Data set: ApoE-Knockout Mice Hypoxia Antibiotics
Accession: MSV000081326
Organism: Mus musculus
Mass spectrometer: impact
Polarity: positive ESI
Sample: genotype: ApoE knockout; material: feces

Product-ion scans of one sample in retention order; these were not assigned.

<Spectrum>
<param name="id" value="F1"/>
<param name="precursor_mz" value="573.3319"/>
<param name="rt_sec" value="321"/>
<Mz>104.110 138.052 184.889 210.063 241.033 242.041 257.056 267.101 283.067 301.081 515.309 529.312 555.323 573.332</Mz>
<relInt>111 102 111 119 128 100 96 204 119 445 143 221 206 999</relInt>
</Spectrum>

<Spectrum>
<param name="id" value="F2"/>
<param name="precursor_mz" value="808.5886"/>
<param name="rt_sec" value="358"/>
<Mz>109.102 146.980 164.990 184.073 603.537 623.490 624.513 625.510 747.493 749.510 750.582 751.523 806.566 808.588</Mz>
<relInt>56 358 74 999 43 52 55 115 81 50 64 62 44 77</relInt>
</Spectrum>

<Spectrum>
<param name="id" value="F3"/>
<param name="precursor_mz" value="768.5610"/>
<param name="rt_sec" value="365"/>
<Mz>86.095 146.981 184.073 185.076 188.009 563.502 564.508 585.485 586.495 587.490 709.474 710.484 711.497 766.578</Mz>
<relInt>79 377 999 69 51 76 62 81 45 47 132 102 54 48</relInt>
</Spectrum>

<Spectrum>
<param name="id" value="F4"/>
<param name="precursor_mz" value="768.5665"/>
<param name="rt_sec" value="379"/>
<Mz>146.980 184.073 185.077 563.503 565.499 585.491 709.489 768.560</Mz>
<relInt>223 999 72 57 46 66 57 118</relInt>
</Spectrum>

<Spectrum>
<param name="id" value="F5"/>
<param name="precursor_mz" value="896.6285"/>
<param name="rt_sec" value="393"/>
<Mz>264.268 265.256 272.260 282.279 300.288 314.271 536.499 537.502 554.512 555.515 556.519 572.522 573.525 574.533</Mz>
<relInt>132 106 120 462 252 84 217 90 999 321 90 605 200 99</relInt>
</Spectrum>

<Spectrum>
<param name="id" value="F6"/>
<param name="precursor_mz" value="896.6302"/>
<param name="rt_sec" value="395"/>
<Mz>264.270 265.251 272.258 282.279 283.280 300.290 318.300 518.499 536.506 554.511 555.516 556.522 572.523 573.526</Mz>
<relInt>121 182 130 357 156 164 123 91 351 999 435 193 709 332</relInt>
</Spectrum>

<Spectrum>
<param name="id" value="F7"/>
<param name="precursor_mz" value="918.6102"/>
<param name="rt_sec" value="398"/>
<Mz>139.069 146.986 157.120 185.069 200.159 307.703 376.136 469.363 598.483 723.453 726.907 781.557 915.469 918.612</Mz>
<relInt>58 136 64 60 81 60 60 74 64 80 60 64 62 999</relInt>
</Spectrum>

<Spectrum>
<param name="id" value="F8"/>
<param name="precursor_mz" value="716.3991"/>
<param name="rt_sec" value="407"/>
<Mz>111.043 119.084 120.089 129.054 133.064 164.919 171.015 184.073 185.080 199.108 232.911 271.140 303.183 699.376</Mz>
<relInt>139 999 233 98 193 152 134 497 96 111 132 98 312 106</relInt>
</Spectrum>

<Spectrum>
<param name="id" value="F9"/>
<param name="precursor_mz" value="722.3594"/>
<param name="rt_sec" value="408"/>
<Mz>119.087 124.996 133.083 184.073 185.078 561.259 722.356</Mz>
<relInt>53 46 45 999 50 52 487</relInt>
</Spectrum>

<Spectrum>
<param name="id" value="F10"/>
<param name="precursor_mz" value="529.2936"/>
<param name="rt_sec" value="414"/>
<Mz>110.869 137.080 142.938 144.937 160.949 211.110 255.212 271.155 340.275 483.366 512.290</Mz>
<relInt>86 107 999 89 64 94 105 72 83 83 62</relInt>
</Spectrum>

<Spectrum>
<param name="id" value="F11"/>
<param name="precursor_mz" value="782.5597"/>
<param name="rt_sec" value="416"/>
<Mz>97.098 146.958 146.981 164.994 184.073 575.508 597.484 599.502 600.518 721.473 722.476 723.494 780.547 782.555</Mz>
<relInt>62 72 374 70 999 107 208 64 62 131 66 65 136 100</relInt>
</Spectrum>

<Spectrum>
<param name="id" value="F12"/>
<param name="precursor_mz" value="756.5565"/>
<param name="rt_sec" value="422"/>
<Mz>146.983 184.073 185.075 712.384 756.559</Mz>
<relInt>54 999 61 53 632</relInt>
</Spectrum>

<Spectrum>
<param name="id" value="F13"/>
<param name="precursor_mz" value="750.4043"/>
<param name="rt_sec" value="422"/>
<Mz>86.093 97.063 145.103 184.073 185.077 380.249 454.291 555.504 697.441 709.375 710.274 710.387 711.381 712.380</Mz>
<relInt>116 105 110 953 124 124 100 100 92 999 94 565 757 326</relInt>
</Spectrum>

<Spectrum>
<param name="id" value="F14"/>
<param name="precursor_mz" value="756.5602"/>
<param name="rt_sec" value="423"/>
<Mz>146.980 184.073 185.078 756.557</Mz>
<relInt>40 999 65 556</relInt>
</Spectrum>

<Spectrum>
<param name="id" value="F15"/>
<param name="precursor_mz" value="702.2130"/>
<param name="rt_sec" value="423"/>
<Mz>167.057 223.064 225.042 226.038 250.252 285.005 297.083 299.060 355.070 356.066 357.070 359.023 361.028 373.080</Mz>
<relInt>174 683 188 163 254 161 161 534 999 230 182 531 163 184</relInt>
</Spectrum>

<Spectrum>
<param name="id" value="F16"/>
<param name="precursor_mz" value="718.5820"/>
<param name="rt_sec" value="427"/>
<Mz>184.073 185.077 264.269 270.275 282.279 283.279 284.285 300.293 318.298 520.514 538.519 539.519 556.523 558.529</Mz>
<relInt>999 86 133 79 207 86 81 240 82 79 354 150 130 77</relInt>
</Spectrum>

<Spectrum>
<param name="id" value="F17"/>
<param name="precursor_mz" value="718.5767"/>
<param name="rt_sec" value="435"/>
<Mz>184.073 252.265 264.267 265.270 272.259 282.279 300.291 518.497 519.492 520.505 537.509 538.520 539.519 556.527</Mz>
<relInt>464 373 999 203 106 242 102 244 113 118 97 362 176 109</relInt>
</Spectrum>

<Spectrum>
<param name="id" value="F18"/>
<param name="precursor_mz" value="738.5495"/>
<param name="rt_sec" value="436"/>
<Mz>86.097 87.038 95.107 110.111 117.091 164.928 184.075 185.073 291.236 344.180 484.322 735.491 736.530 738.550</Mz>
<relInt>45 49 55 37 51 45 194 43 37 39 61 59 40 999</relInt>
</Spectrum>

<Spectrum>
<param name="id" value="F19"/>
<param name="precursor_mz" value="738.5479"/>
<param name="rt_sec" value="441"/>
<Mz>118.076 135.117 301.264 362.945 440.275 447.290 509.295 512.324 670.966 671.430 672.636 680.485 735.483 738.549</Mz>
<relInt>48 46 52 52 52 43 48 46 45 62 77 49 43 999</relInt>
</Spectrum>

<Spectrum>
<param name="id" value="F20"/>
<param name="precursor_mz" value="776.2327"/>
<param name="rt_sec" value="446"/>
<Mz>223.063 224.067 285.010 286.010 299.060 300.064 301.055 355.071 356.072 359.028 360.029 371.099 373.083 429.090</Mz>
<relInt>385 209 290 219 542 277 271 999 352 666 207 405 271 472</relInt>
</Spectrum>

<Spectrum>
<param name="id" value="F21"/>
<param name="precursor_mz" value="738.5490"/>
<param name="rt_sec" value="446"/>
<Mz>117.088 175.134 229.143 255.025 302.174 333.190 467.277 505.362 578.836 583.353 691.480 730.649 735.523 738.547</Mz>
<relInt>51 42 51 40 55 42 43 43 44 46 49 42 40 999</relInt>
</Spectrum>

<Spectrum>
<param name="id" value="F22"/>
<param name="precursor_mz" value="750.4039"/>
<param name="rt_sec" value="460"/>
<Mz>101.079 175.137 184.077 302.260 543.247 585.355 648.086 675.512 694.348 709.378 710.382 711.381 712.385 747.414</Mz>
<relInt>103 103 113 74 74 84 101 89 146 999 237 431 182 77</relInt>
</Spectrum>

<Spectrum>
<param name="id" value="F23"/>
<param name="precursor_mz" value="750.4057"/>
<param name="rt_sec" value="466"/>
<Mz>115.073 117.083 121.103 464.282 469.812 653.325 679.613 695.349 709.234 709.378 710.305 710.383 711.376 712.389</Mz>
<relInt>79 82 79 99 113 108 84 87 82 999 108 474 657 282</relInt>
</Spectrum>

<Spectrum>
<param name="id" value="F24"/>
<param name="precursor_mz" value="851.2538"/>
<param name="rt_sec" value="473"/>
<Mz>167.057 223.063 281.050 285.008 299.062 303.019 355.067 356.070 357.066 359.029 360.031 371.095 373.082 429.084</Mz>
<relInt>292 306 209 278 500 209 999 685 292 568 232 236 209 459</relInt>
</Spectrum>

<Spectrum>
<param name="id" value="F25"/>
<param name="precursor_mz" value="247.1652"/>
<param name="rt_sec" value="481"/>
<Mz>82.063 107.058 108.043 124.085 125.088 148.086 149.087 165.113</Mz>
<relInt>47 133 51 999 153 411 74 73</relInt>
</Spectrum>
